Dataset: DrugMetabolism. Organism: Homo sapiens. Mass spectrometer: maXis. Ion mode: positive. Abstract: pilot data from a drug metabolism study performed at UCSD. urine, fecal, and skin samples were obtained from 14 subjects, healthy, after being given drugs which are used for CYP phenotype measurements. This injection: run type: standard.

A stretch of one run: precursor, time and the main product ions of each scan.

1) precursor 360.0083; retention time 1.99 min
163.073 100, 164.070 8, 180.118 7, 233.960 11, 237.109 9, 282.010 8, 284.022 9, 302.955 7, 316.979 11, 331.209 10

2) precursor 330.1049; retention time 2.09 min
105.030 4, 120.042 11, 138.049 16, 149.059 100, 166.050 12, 184.062 10, 230.091 5, 268.106 12, 269.112 5, 312.093 5

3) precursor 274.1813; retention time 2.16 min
179.057 10, 199.111 12, 205.003 8, 232.049 13, 237.225 12, 241.062 6, 253.145 11, 256.128 10, 264.873 6, 274.179 100

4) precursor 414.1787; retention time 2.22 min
198.106 14, 200.084 8, 205.068 18, 217.068 21, 218.069 9, 220.088 100, 238.097 34, 244.094 59, 323.123 47, 325.136 22

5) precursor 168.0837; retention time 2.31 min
84.957 14, 102.972 13, 138.987 9, 139.104 7, 143.997 15, 151.073 8, 153.062 9, 156.039 12, 162.004 10, 168.081 100

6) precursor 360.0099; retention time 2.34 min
105.029 7, 137.975 8, 163.073 100, 164.078 25, 193.973 9, 265.021 7, 295.090 7, 301.131 11, 335.289 9, 343.159 8

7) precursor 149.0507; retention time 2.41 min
105.029 100

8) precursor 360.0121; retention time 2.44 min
149.019 13, 151.093 12, 163.072 100, 164.080 17, 216.061 12, 237.147 9, 270.992 10, 312.907 10, 317.009 12, 318.029 10

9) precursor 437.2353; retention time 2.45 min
197.006 16, 248.919 7, 260.973 7, 275.074 10, 322.898 7, 351.089 8, 377.011 10, 380.886 8, 384.885 8, 437.240 100

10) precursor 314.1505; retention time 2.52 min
105.030 3, 149.057 53, 150.060 4, 299.124 4, 314.151 100

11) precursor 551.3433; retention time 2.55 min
201.127 5, 258.186 100, 259.191 36, 261.238 5, 337.104 14, 338.102 6, 434.009 4, 446.503 5, 464.550 4, 551.347 4

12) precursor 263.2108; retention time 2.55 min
134.064 5, 157.062 5, 200.113 12, 201.125 7, 261.204 100, 263.207 36

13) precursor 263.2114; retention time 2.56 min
146.064 5, 171.084 6, 202.136 10, 219.131 5, 224.056 5, 240.938 5, 241.085 5, 256.080 5, 261.204 100, 263.210 41

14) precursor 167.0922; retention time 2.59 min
84.957 20, 102.965 7, 120.081 7, 121.084 10, 136.073 35, 144.003 6, 149.087 6, 152.069 100, 153.047 7, 167.091 34

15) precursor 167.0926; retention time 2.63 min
84.956 34, 105.031 15, 107.078 8, 121.084 15, 125.985 12, 143.995 8, 152.042 9, 152.068 100, 162.032 14, 167.091 31

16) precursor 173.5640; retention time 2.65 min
84.956 25, 87.042 26, 104.004 26, 121.086 39, 133.924 34, 136.069 36, 152.066 100, 165.010 71, 166.014 26, 167.090 82

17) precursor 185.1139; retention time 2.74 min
112.025 7, 118.952 11, 127.085 6, 145.085 6, 163.112 17, 163.929 6, 164.114 7, 179.941 6, 181.124 7, 185.114 100

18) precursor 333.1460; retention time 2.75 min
149.057 22, 150.089 8, 151.096 3, 152.088 10, 168.099 6, 182.062 28, 183.066 4, 300.168 6, 331.132 22, 333.146 100

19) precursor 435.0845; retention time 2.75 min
205.038 13, 283.134 5, 298.149 7, 331.129 44, 353.094 7, 354.119 10, 355.130 100, 355.654 5, 356.129 17, 435.085 77

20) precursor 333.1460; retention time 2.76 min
120.077 4, 149.058 35, 150.090 7, 151.098 8, 152.088 16, 168.100 8, 182.063 32, 300.167 10, 331.132 29, 333.146 100

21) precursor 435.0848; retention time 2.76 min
205.036 28, 298.151 11, 331.129 61, 332.134 10, 334.981 10, 353.109 19, 355.128 100, 356.128 24, 433.069 12, 435.085 67

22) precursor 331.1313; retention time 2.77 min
149.058 72, 150.062 4, 150.090 5, 152.089 4, 182.061 10, 316.111 4, 331.131 100

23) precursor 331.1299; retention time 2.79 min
149.057 100, 182.063 4, 284.138 5, 331.129 81

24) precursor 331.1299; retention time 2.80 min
149.057 68, 150.061 4, 166.103 10, 239.089 4, 268.102 4, 272.144 4, 283.126 7, 297.150 4, 298.153 6, 331.132 100

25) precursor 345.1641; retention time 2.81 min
105.031 33, 143.092 14, 163.073 100, 164.076 25, 167.089 10, 242.985 12, 279.053 11, 285.137 16, 311.132 13, 345.166 59

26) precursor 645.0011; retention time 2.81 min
283.011 40, 297.019 46, 365.134 100, 453.011 38, 480.126 40, 487.571 43, 509.053 40, 513.189 44, 555.033 38, 556.621 44

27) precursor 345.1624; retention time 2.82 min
105.032 34, 163.073 87, 164.074 21, 213.033 13, 266.068 12, 285.130 14, 311.125 15, 315.115 13, 330.127 12, 345.162 100

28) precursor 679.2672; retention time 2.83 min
337.106 49, 338.106 16, 365.137 100, 366.140 24, 367.138 8, 382.908 5, 568.945 5, 579.020 5

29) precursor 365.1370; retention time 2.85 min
120.078 3, 150.086 8, 152.088 13, 167.092 4, 168.102 12, 182.052 4, 184.098 6, 196.043 2, 214.052 15, 365.137 100

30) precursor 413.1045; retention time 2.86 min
150.099 8, 182.063 24, 183.069 10, 300.163 18, 331.133 8, 333.145 100, 334.142 34, 335.146 11, 350.038 10, 411.173 7
